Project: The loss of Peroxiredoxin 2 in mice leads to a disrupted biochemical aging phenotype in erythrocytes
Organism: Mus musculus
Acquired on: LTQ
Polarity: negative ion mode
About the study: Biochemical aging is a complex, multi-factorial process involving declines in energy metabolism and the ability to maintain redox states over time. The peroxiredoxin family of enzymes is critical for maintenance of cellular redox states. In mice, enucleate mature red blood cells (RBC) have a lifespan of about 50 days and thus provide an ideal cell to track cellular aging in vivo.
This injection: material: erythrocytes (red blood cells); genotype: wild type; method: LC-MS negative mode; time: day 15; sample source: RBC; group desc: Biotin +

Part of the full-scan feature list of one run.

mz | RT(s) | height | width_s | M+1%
312.3 | 219 | 2.8e3 | 2 | -
266.4 | 219 | 2.4e3 | 11 | -
331.5 | 219 | 1.6e3 | 6 | -
523.8 | 219 | 1.5e3 | 2 | -
296.3 | 219 | 1.5e3 | 8 | -
325.3 | 220 | 4.9e3 | 2 | 33
327.2 | 220 | 2.0e3 | 8 | -
332.9 | 220 | 1.7e3 | 3 | -
323.1 | 220 | 1.5e3 | 2 | -
506.6 | 220 | 1.5e3 | 3 | -
431.2 | 220 | 1.4e3 | 4 | -
456.5 | 220 | 2.1e3 | 10 | -
418.8 | 220 | 1.6e3 | 5 | -
273.2 | 220 | 1.5e3 | 15 | -
513.0 | 220 | 1.8e3 | 2 | -
342.6 | 221 | 2.0e3 | 6 | -
367.5 | 221 | 1.7e3 | 5 | -
419.9 | 221 | 1.6e3 | 3 | -
454.3 | 221 | 1.3e3 | 5 | -
529.7 | 221 | 1.3e3 | 3 | -
261.1 | 221 | 1.9e3 | 18 | -
492.7 | 221 | 1.8e3 | 2 | -
517.6 | 221 | 1.8e3 | 2 | -
474.5 | 221 | 1.7e3 | 7 | -
573.7 | 221 | 1.4e3 | 4 | -
371.5 | 221 | 1.3e3 | 10 | -
272.8 | 222 | 2.2e3 | 3 | -
421.6 | 222 | 1.9e3 | 3 | -
613.4 | 222 | 1.7e3 | 5 | -
442.8 | 222 | 1.4e3 | 3 | 41
384.8 | 222 | 1.4e3 | 8 | -
375.0 | 222 | 1.4e3 | 5 | -
483.0 | 222 | 1.3e3 | 4 | -
334.6 | 222 | 5.2e3 | 23 | -
258.9 | 222 | 2.0e3 | 6 | -
309.0 | 222 | 1.9e3 | 3 | -
501.8 | 222 | 1.4e3 | 5 | -
516.4 | 222 | 1.3e3 | 4 | -
354.7 | 222 | 1.3e3 | 5 | -
498.8 | 222 | 1.3e3 | 5 | -
343.0 | 223 | 2.0e3 | 8 | -
399.5 | 223 | 1.8e3 | 5 | -
459.9 | 223 | 1.6e3 | 1 | -
412.5 | 223 | 1.6e3 | 3 | -
293.2 | 223 | 1.9e3 | 3 | -
369.2 | 223 | 1.5e3 | 4 | -
480.6 | 223 | 1.3e3 | 4 | -
404.6 | 223 | 1.3e3 | 7 | -
453.6 | 223 | 1.3e3 | 4 | -
426.6 | 224 | 1.8e3 | 6 | -
500.9 | 224 | 1.5e3 | 3 | -
394.9 | 224 | 1.4e3 | 4 | -
370.8 | 224 | 2.0e3 | 3 | -
381.7 | 224 | 1.9e3 | 3 | -
365.1 | 224 | 1.8e3 | 5 | -
396.3 | 224 | 1.7e3 | 4 | -
502.5 | 224 | 1.5e3 | 5 | -
623.9 | 224 | 1.5e3 | 7 | -
337.4 | 224 | 1.4e3 | 2 | -
346.9 | 224 | 1.3e3 | 4 | -
250.8 | 224 | 6.7e3 | 39 | -
222.2 | 224 | 1.9e3 | 12 | -
492.2 | 224 | 1.8e3 | 5 | -
479.1 | 224 | 1.5e3 | 4 | -
637.9 | 224 | 1.5e3 | 4 | -
474.0 | 224 | 1.4e3 | 2 | -
531.8 | 224 | 1.3e3 | 3 | -
447.8 | 225 | 1.7e3 | 1 | -
446.9 | 225 | 3.2e3 | 3 | -
440.8 | 225 | 2.4e3 | 5 | 35
476.5 | 225 | 1.4e3 | 11 | -
511.9 | 225 | 1.4e3 | 5 | -
644.2 | 225 | 1.3e3 | 4 | -
379.7 | 225 | 1.3e3 | 7 | -
518.3 | 225 | 1.3e3 | 4 | -
523.6 | 226 | 1.7e3 | 4 | -
446.2 | 226 | 1.5e3 | 5 | -
416.6 | 226 | 1.7e3 | 4 | -
373.5 | 226 | 1.7e3 | 5 | -
507.4 | 226 | 1.6e3 | 3 | -
461.4 | 226 | 1.4e3 | 6 | -
396.0 | 226 | 1.4e3 | 4 | -
415.5 | 226 | 1.3e3 | 5 | -
440.0 | 227 | 2.2e3 | 5 | -
521.9 | 227 | 1.5e3 | 4 | -
494.7 | 227 | 1.4e3 | 5 | -
361.3 | 227 | 1.4e3 | 3 | -
301.0 | 227 | 8.0e3 | 3 | -
313.4 | 227 | 2.4e3 | 2 | -
238.4 | 227 | 1.5e3 | 8 | -
390.3 | 227 | 1.5e3 | 4 | -
524.7 | 227 | 1.4e3 | 5 | -
460.4 | 228 | 1.8e3 | 9 | -
437.1 | 228 | 1.6e3 | 9 | -
532.6 | 228 | 1.4e3 | 5 | -
677.4 | 228 | 1.3e3 | 4 | -
204.1 | 228 | 4.3e3 | 3 | -
500.1 | 228 | 2.3e3 | 4 | -
399.1 | 228 | 1.7e3 | 11 | -
315.2 | 228 | 1.6e3 | 4 | -
326.1 | 228 | 1.3e3 | 10 | -
348.9 | 228 | 1.3e3 | 3 | -
376.4 | 229 | 2.1e3 | 4 | -
522.3 | 229 | 1.8e3 | 2 | -
457.6 | 229 | 1.6e3 | 4 | -
236.2 | 229 | 1.6e3 | 5 | -
397.4 | 229 | 1.4e3 | 5 | -
240.3 | 229 | 1.3e3 | 6 | -
344.0 | 229 | 2.6e3 | 3 | -
302.0 | 229 | 1.8e3 | 4 | -
395.5 | 229 | 1.6e3 | 2 | -
450.6 | 229 | 1.5e3 | 5 | -
316.5 | 229 | 3.7e3 | 13 | -
334.9 | 229 | 3.7e3 | 3 | -
264.3 | 229 | 1.9e3 | 6 | -
524.2 | 229 | 1.6e3 | 14 | -
451.4 | 229 | 1.6e3 | 3 | -
403.0 | 229 | 1.6e3 | 4 | -
353.4 | 229 | 1.4e3 | 4 | -
310.6 | 230 | 2.3e3 | 4 | -
443.1 | 230 | 1.5e3 | 5 | -
626.6 | 230 | 1.4e3 | 3 | -
411.5 | 230 | 1.3e3 | 3 | -
323.7 | 230 | 1.3e3 | 5 | -
500.7 | 230 | 2.2e3 | 3 | -
329.4 | 230 | 2.1e3 | 5 | -
246.1 | 230 | 1.5e3 | 12 | -
419.6 | 230 | 1.4e3 | 2 | -
386.9 | 230 | 1.3e3 | 9 | -
612.6 | 230 | 1.3e3 | 2 | -
313.1 | 231 | 4.0e3 | 5 | -
474.8 | 231 | 1.6e3 | 7 | -
363.4 | 231 | 1.5e3 | 13 | -
401.9 | 231 | 1.3e3 | 2 | -
393.8 | 231 | 1.3e3 | 4 | -
506.9 | 231 | 1.3e3 | 5 | -
428.9 | 231 | 1.9e3 | 4 | -
425.5 | 231 | 1.3e3 | 2 | -
356.3 | 232 | 2.4e3 | 5 | -
454.7 | 232 | 2.3e3 | 3 | -
363.0 | 232 | 2.3e3 | 3 | -
502.6 | 232 | 2.0e3 | 2 | -
303.3 | 232 | 2.0e3 | 10 | -
326.8 | 232 | 1.9e3 | 5 | -
388.8 | 232 | 1.8e3 | 2 | -
537.9 | 232 | 1.6e3 | 7 | -
307.1 | 232 | 1.5e3 | 3 | -
575.7 | 232 | 1.5e3 | 6 | -
308.4 | 232 | 1.4e3 | 7 | -
535.9 | 232 | 1.4e3 | 4 | -
357.8 | 232 | 1.4e3 | 4 | -
273.0 | 232 | 3.2e3 | 7 | -
285.3 | 232 | 2.5e3 | 19 | -
309.3 | 232 | 2.0e3 | 7 | -
314.3 | 232 | 1.8e3 | 5 | -
265.1 | 232 | 1.7e3 | 15 | -
110.3 | 232 | 1.6e3 | 3 | -
382.8 | 232 | 1.6e3 | 3 | -
432.9 | 232 | 1.5e3 | 5 | -
434.3 | 232 | 1.4e3 | 5 | -
440.7 | 233 | 2.3e3 | 3 | -
384.7 | 233 | 1.7e3 | 13 | -
495.3 | 233 | 1.4e3 | 5 | -
469.7 | 233 | 1.3e3 | 2 | -
233.2 | 233 | 2.7e3 | 5 | -
386.5 | 233 | 1.7e3 | 5 | -
601.8 | 233 | 1.5e3 | 3 | -
476.9 | 233 | 1.3e3 | 5 | -
516.7 | 234 | 1.7e3 | 12 | -
478.5 | 234 | 1.6e3 | 6 | -
371.9 | 234 | 1.9e3 | 5 | -
413.4 | 234 | 1.8e3 | 8 | -
448.9 | 234 | 1.6e3 | 2 | -
503.4 | 234 | 1.3e3 | 5 | -
524.8 | 234 | 1.3e3 | 7 | -
709.2 | 234 | 1.3e3 | 3 | -
507.9 | 234 | 1.3e3 | 4 | -
343.2 | 234 | 1.3e3 | 4 | -
350.6 | 234 | 2.5e3 | 20 | -
326.4 | 234 | 1.8e3 | 2 | -
554.5 | 234 | 1.6e3 | 5 | -
414.3 | 234 | 1.5e3 | 4 | -
390.1 | 234 | 1.5e3 | 5 | -
456.5 | 235 | 2.2e3 | 5 | 43
425.4 | 235 | 1.4e3 | 3 | -
434.7 | 235 | 1.4e3 | 5 | -
555.7 | 235 | 1.3e3 | 3 | -
622.9 | 235 | 1.3e3 | 2 | -
354.4 | 235 | 1.3e3 | 6 | -
288.9 | 235 | 1.3e3 | 4 | -
228.3 | 235 | 4.0e3 | 10 | -
480.0 | 235 | 1.6e3 | 4 | -
605.1 | 235 | 1.4e3 | 2 | -
340.3 | 235 | 1.4e3 | 5 | -
361.1 | 235 | 1.4e3 | 2 | -
356.7 | 236 | 4.3e3 | 5 | -
372.8 | 236 | 3.4e3 | 5 | -
310.3 | 236 | 2.3e3 | 4 | -
400.3 | 236 | 2.2e3 | 5 | -
416.9 | 236 | 1.8e3 | 6 | -
329.7 | 236 | 1.8e3 | 10 | -
502.6 | 236 | 1.5e3 | 5 | -
501.4 | 236 | 1.5e3 | 8 | -
378.8 | 236 | 1.5e3 | 10 | -
483.0 | 236 | 1.3e3 | 4 | -
202.3 | 236 | 4.8e3 | 3 | -
373.5 | 236 | 2.2e3 | 7 | -
272.4 | 236 | 2.2e3 | 3 | -
252.1 | 236 | 1.8e3 | 6 | -
442.0 | 236 | 1.5e3 | 7 | -
260.2 | 236 | 1.5e3 | 1 | -
526.5 | 236 | 1.3e3 | 4 | -
345.2 | 237 | 4.4e3 | 4 | 30
420.6 | 237 | 2.0e3 | 4 | -
523.8 | 237 | 1.5e3 | 5 | -
362.4 | 237 | 1.4e3 | 7 | -
620.8 | 237 | 1.3e3 | 4 | -
539.8 | 237 | 2.3e3 | 5 | -
479.5 | 237 | 1.9e3 | 3 | -
476.4 | 237 | 1.7e3 | 7 | -
305.1 | 237 | 1.3e3 | 5 | -
512.8 | 237 | 1.3e3 | 2 | -
242.2 | 238 | 1.5e4 | 2 | -
291.0 | 238 | 1.5e3 | 5 | -
586.6 | 238 | 1.3e3 | 5 | -
144.3 | 238 | 7.6e3 | 12 | -
298.2 | 238 | 6.1e3 | 2 | -
341.3 | 238 | 2.6e3 | 3 | -
308.6 | 238 | 2.1e3 | 3 | -
417.9 | 238 | 1.8e3 | 5 | -
466.7 | 238 | 1.6e3 | 6 | -
624.6 | 238 | 1.4e3 | 4 | -
421.1 | 239 | 1.3e3 | 3 | -
453.6 | 239 | 1.3e3 | 3 | -
357.0 | 239 | 2.8e3 | 4 | -
250.2 | 239 | 2.8e3 | 3 | -
339.4 | 239 | 2.1e3 | 8 | -
478.0 | 239 | 1.8e3 | 3 | -
396.6 | 239 | 1.7e3 | 12 | -
567.8 | 239 | 1.6e3 | 3 | -
616.3 | 239 | 1.6e3 | 3 | -
345.6 | 239 | 1.4e3 | 4 | -
435.3 | 239 | 1.3e3 | 3 | -
340.8 | 239 | 3.0e3 | 2 | -
326.8 | 239 | 2.5e3 | 6 | -
434.2 | 239 | 1.6e3 | 4 | -
399.4 | 240 | 2.0e3 | 4 | -
386.8 | 240 | 1.8e3 | 2 | -
258.3 | 240 | 1.7e3 | 12 | -
331.5 | 240 | 1.6e3 | 8 | -
441.4 | 240 | 1.5e3 | 3 | -
462.1 | 240 | 1.3e3 | 3 | -
461.3 | 240 | 1.3e3 | 3 | -
177.1 | 240 | 6.3e3 | 5 | -
259.2 | 240 | 5.4e3 | 2 | -
433.3 | 240 | 2.0e3 | 6 | -
378.5 | 240 | 1.8e3 | 3 | -
359.0 | 240 | 1.6e3 | 5 | -
308.9 | 240 | 1.6e3 | 5 | -
263.2 | 240 | 1.6e3 | 8 | -
524.5 | 240 | 1.4e3 | 2 | -
482.5 | 241 | 1.9e3 | 3 | -
356.1 | 241 | 1.9e3 | 3 | -
420.5 | 241 | 1.6e3 | 3 | -
694.6 | 241 | 1.5e3 | 2 | -
313.2 | 241 | 8.1e3 | 3 | -
387.9 | 241 | 2.1e3 | 3 | -
485.9 | 241 | 1.9e3 | 3 | -
450.8 | 241 | 1.6e3 | 3 | -
464.8 | 241 | 1.5e3 | 4 | -
621.4 | 241 | 1.4e3 | 3 | -
429.9 | 241 | 1.4e3 | 4 | -
312.6 | 242 | 8.6e3 | 2 | -
329.2 | 242 | 4.7e3 | 3 | -
418.3 | 242 | 4.2e3 | 10 | -
247.1 | 242 | 3.3e3 | 2 | -
582.3 | 242 | 2.7e3 | 3 | -
293.2 | 242 | 2.6e3 | 4 | -
234.2 | 242 | 2.5e3 | 3 | -
435.9 | 242 | 2.1e3 | 4 | -
402.3 | 242 | 2.1e3 | 3 | -
348.4 | 242 | 2.0e3 | 12 | -
793.5 | 242 | 1.9e3 | 2 | -
463.3 | 242 | 1.9e3 | 4 | -
827.8 | 242 | 1.7e3 | 4 | -
446.7 | 242 | 1.5e3 | 2 | -
294.3 | 242 | 1.3e3 | 3 | -
137.1 | 242 | 1.4e4 | 147 | -
215.2 | 242 | 7.5e3 | 2 | -
295.2 | 242 | 6.1e3 | 2 | -
372.6 | 242 | 4.9e3 | 13 | -
243.3 | 242 | 4.2e3 | 3 | -
456.1 | 242 | 4.1e3 | 3 | -
330.3 | 242 | 4.0e3 | 2 | -
252.4 | 242 | 4.0e3 | 5 | -
612.2 | 242 | 3.8e3 | 3 | -
406.6 | 242 | 3.5e3 | 2 | -
488.1 | 242 | 3.5e3 | 4 | -
493.5 | 242 | 3.2e3 | 4 | -
502.2 | 242 | 3.1e3 | 5 | 36
370.8 | 242 | 2.7e3 | 11 | -
305.4 | 242 | 2.5e3 | 3 | -
531.2 | 242 | 2.5e3 | 3 | -
602.6 | 242 | 2.4e3 | 3 | -
566.7 | 242 | 2.3e3 | 2 | -
661.0 | 242 | 2.3e3 | 3 | -
851.8 | 242 | 2.3e3 | 2 | -
353.5 | 242 | 2.3e3 | 5 | -
581.5 | 242 | 2.3e3 | 2 | -
381.7 | 242 | 2.2e3 | 5 | -
306.1 | 242 | 2.1e3 | 3 | -
594.5 | 242 | 2.0e3 | 2 | -
324.7 | 242 | 2.0e3 | 5 | -
412.2 | 242 | 1.9e3 | 2 | -
788.3 | 242 | 1.8e3 | 2 | -
540.6 | 242 | 1.8e3 | 2 | -
404.3 | 242 | 1.7e3 | 2 | -
596.1 | 242 | 1.6e3 | 3 | -
577.9 | 242 | 1.6e3 | 2 | 53
509.4 | 242 | 1.6e3 | 4 | -
597.7 | 242 | 1.5e3 | 3 | -
288.3 | 242 | 1.3e3 | 8 | -
300.2 | 242 | 1.3e3 | 6 | -
588.0 | 243 | 1.3e4 | 1 | -
316.0 | 243 | 1.2e4 | 2 | -
253.2 | 243 | 1.1e4 | 3 | -
203.2 | 243 | 1.1e4 | 2 | -
218.0 | 243 | 8.8e3 | 2 | -
440.4 | 243 | 5.7e3 | 6 | 37
217.0 | 243 | 4.4e3 | 2 | -
344.5 | 243 | 4.1e3 | 3 | -
365.3 | 243 | 2.9e3 | 5 | -
368.5 | 243 | 2.3e3 | 5 | -
322.3 | 243 | 2.3e3 | 1 | -
702.2 | 243 | 2.2e3 | 3 | -
351.0 | 243 | 2.0e3 | 4 | -
778.4 | 243 | 1.8e3 | 3 | -
426.9 | 243 | 1.7e3 | 6 | -
626.0 | 243 | 1.7e3 | 8 | -
544.1 | 243 | 1.5e3 | 3 | -
387.4 | 243 | 1.5e3 | 9 | -
520.0 | 243 | 1.4e3 | 3 | -
445.3 | 243 | 1.4e3 | 12 | -
714.6 | 243 | 1.4e3 | 4 | -
710.9 | 243 | 1.4e3 | 2 | -
219.1 | 243 | 8.5e3 | 3 | -
472.5 | 243 | 3.3e3 | 3 | -
274.3 | 243 | 2.3e3 | 2 | -
342.6 | 243 | 2.3e3 | 4 | -
328.2 | 243 | 2.2e3 | 5 | -
601.6 | 243 | 1.8e3 | 4 | -
438.5 | 243 | 1.6e3 | 3 | -
642.1 | 243 | 1.6e3 | 10 | -
637.9 | 243 | 1.5e3 | 2 | 58
611.4 | 243 | 1.4e3 | 4 | -
421.0 | 243 | 1.3e3 | 3 | -
572.9 | 243 | 1.3e3 | 3 | -
155.3 | 243 | 9.2e3 | 2 | -
314.2 | 243 | 4.4e3 | 4 | -
451.9 | 243 | 2.6e3 | 3 | -
346.8 | 243 | 2.4e3 | 3 | -
637.2 | 243 | 1.8e3 | 2 | -
563.5 | 243 | 1.5e3 | 3 | -
351.7 | 243 | 1.4e3 | 5 | -
634.3 | 243 | 1.4e3 | 7 | -
538.6 | 243 | 1.4e3 | 6 | -
663.5 | 243 | 1.3e3 | 10 | -
514.7 | 244 | 2.1e3 | 4 | 50
655.0 | 244 | 2.0e3 | 2 | -
469.1 | 244 | 2.0e3 | 8 | -
477.9 | 244 | 1.5e3 | 3 | -
192.3 | 244 | 1.4e3 | 3 | -
486.5 | 244 | 1.4e3 | 2 | -
604.1 | 244 | 2.2e3 | 3 | -
470.6 | 244 | 1.9e3 | 6 | -
410.6 | 244 | 1.3e3 | 6 | -
371.4 | 244 | 1.3e3 | 3 | -
268.3 | 245 | 2.1e3 | 3 | -
285.4 | 245 | 2.0e3 | 6 | -
435.3 | 245 | 1.7e3 | 10 | -
632.3 | 245 | 1.7e3 | 2 | 27
761.3 | 245 | 1.5e3 | 2 | -
546.0 | 245 | 1.5e3 | 2 | -
513.9 | 245 | 1.3e3 | 3 | -
587.7 | 245 | 1.0e4 | 3 | 28
313.2 | 245 | 6.6e3 | 3 | -
357.5 | 245 | 1.9e3 | 4 | -
327.8 | 245 | 1.8e3 | 5 | -
405.1 | 245 | 1.6e3 | 2 | -
341.3 | 245 | 1.4e3 | 7 | -
380.5 | 245 | 1.3e3 | 2 | -
550.9 | 245 | 1.3e3 | 3 | -
532.7 | 245 | 2.8e3 | 2 | 55
432.6 | 245 | 2.2e3 | 2 | -
327.1 | 245 | 2.0e3 | 5 | -
379.0 | 245 | 1.8e3 | 3 | -
609.8 | 245 | 1.8e3 | 2 | -
431.3 | 245 | 1.6e3 | 9 | -
260.3 | 245 | 1.5e3 | 11 | -
675.3 | 245 | 1.4e3 | 3 | -
